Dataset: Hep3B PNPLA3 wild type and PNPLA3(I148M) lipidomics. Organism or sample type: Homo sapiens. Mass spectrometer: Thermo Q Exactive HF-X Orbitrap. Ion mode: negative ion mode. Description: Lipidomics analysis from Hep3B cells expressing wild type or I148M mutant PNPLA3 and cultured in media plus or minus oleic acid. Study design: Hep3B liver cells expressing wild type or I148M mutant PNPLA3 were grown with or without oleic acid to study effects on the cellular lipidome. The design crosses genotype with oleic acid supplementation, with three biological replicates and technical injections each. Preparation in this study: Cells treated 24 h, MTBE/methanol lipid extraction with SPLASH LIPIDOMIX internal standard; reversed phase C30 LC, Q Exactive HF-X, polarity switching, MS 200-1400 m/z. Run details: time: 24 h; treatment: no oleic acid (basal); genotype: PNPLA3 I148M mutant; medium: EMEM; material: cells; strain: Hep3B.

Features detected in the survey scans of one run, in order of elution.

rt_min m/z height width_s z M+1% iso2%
10.42 846.5303 1.1e5 12 - - -
10.42 294.1793 9.3e4 28 - - -
10.42 474.2859 8.2e4 18 - - -
10.43 721.5858 2.4e5 12 - - -
10.43 859.5850 2.1e5 15 - - -
10.43 823.6241 1.8e5 11 - - -
10.43 571.4695 1.4e5 8 - - -
10.43 839.6152 1.4e5 11 - - -
10.43 411.3844 1.1e5 25 - - -
10.43 299.9189 1.0e5 13 - - -
10.43 239.0921 7.5e4 14 - - -
10.43 895.5521 7.2e4 7 - - -
10.44 714.5526 2.1e5 9 1 42 -
10.44 778.5237 8.6e4 8 - - -
10.44 329.0325 5.8e4 9 - - -
10.44 782.5348 5.4e4 7 - - -
10.46 711.6536 2.7e5 15 - - -
10.46 951.5220 2.2e5 5 1 53 -
10.46 508.4731 1.6e5 8 - - -
10.46 701.6153 7.8e4 11 - - -
10.46 780.4805 7.7e4 11 - - -
10.48 397.3685 1.7e5 25 - - -
10.48 829.5482 1.1e5 3 - - -
10.48 1459.1535 1.1e5 7 - - -
10.48 903.4926 1.0e5 6 - - -
10.48 935.5659 8.8e4 6 - - -
10.48 228.9055 7.4e4 8 - - -
10.48 207.0883 7.2e4 9 - - -
10.48 766.5396 6.6e4 8 - - -
10.48 220.8770 5.6e4 6 - - -
10.49 953.5366 1.6e5 10 1 57 -
10.49 909.5075 1.5e5 10 1 52 -
10.49 860.5877 1.2e5 16 - - -
10.49 242.9433 1.1e5 18 - - -
10.49 715.6128 1.0e5 18 - - -
10.49 796.5925 8.5e4 12 - - -
10.49 271.0160 7.7e4 4 - - -
10.50 794.5560 2.8e5 12 - - -
10.50 699.6172 1.7e5 13 1 40 -
10.50 856.5326 1.2e5 7 - - -
10.50 796.5146 8.4e4 4 - - -
10.52 833.5190 2.0e5 7 - - -
10.52 840.5675 1.8e5 13 - - -
10.52 780.6435 6.1e4 5 - - -
10.52 212.9105 5.0e4 4 - - -
10.54 849.5664 1.3e5 5 - - -
10.54 728.5235 1.0e5 18 - - -
10.54 812.5852 9.8e4 13 - - -
10.55 869.5357 7.9e4 4 - - -
10.55 749.6067 7.9e4 14 - - -
10.56 807.4996 9.6e4 12 - - -
10.56 843.5239 9.2e4 12 - - -
10.58 481.4627 1.1e5 27 - - -
10.58 795.5561 9.9e4 10 - - -
10.59 1476.1009 2.7e5 6 1 141 95
10.59 861.5441 2.3e5 12 - - -
10.59 1503.1107 1.3e5 8 - - -
10.59 738.5411 1.1e5 10 - - -
10.59 707.4874 9.5e4 7 - - -
10.61 748.4896 2.2e5 9 - - -
10.61 1491.1086 9.9e4 5 - - -
10.61 1574.0948 8.8e4 4 - - -
10.61 829.5688 7.2e4 7 - - -
10.62 742.6336 1.7e5 25 - - -
10.62 748.9529 1.6e5 8 - - -
10.62 754.5744 1.4e5 8 - - -
10.62 748.2046 1.3e5 6 - - -
10.64 877.5240 3.7e5 10 1 49 21
10.64 747.1913 3.4e5 11 - - -
10.64 748.6323 3.4e5 6 - - -
10.64 747.9591 2.9e5 11 - - -
10.64 945.5115 1.4e5 12 - - -
10.64 831.5279 1.2e5 10 - - -
10.64 1465.0830 8.2e4 8 - - -
10.65 1518.1205 2.9e5 8 1 83 49
10.65 737.5375 2.1e5 9 - - -
10.65 800.6134 1.7e5 9 - - -
10.65 747.4403 1.2e5 10 - - -
10.65 1588.1122 9.7e4 6 - - -
10.67 747.7341 1.1e5 8 - - -
10.67 241.9959 5.3e4 5 - - -
10.68 820.5709 2.1e5 10 - - -
10.68 597.4854 7.2e4 5 - - -
10.70 1553.1273 3.6e5 6 1 121 73
10.70 534.4889 3.5e5 9 1 43 -
10.70 772.5146 2.7e5 12 - - -
10.70 980.5195 1.2e5 4 - - -
10.70 864.5760 1.1e5 18 - - -
10.70 294.1792 8.4e4 4 - - -
10.70 221.1542 7.2e4 5 - - -
10.71 1025.2538 1.5e5 8 1 97 107
10.71 986.5362 1.1e5 4 - - -
10.71 952.6074 9.8e4 5 - - -
10.71 857.8341 8.4e4 4 - - -
10.73 481.3324 2.0e5 17 1 51 -
10.73 212.6404 6.2e4 5 - - -
10.74 821.5746 1.0e5 9 - - -
10.76 1453.0951 3.8e5 9 1 102 55
10.76 1656.1191 1.6e5 5 1 96 90
10.76 831.6480 1.0e5 5 - - -
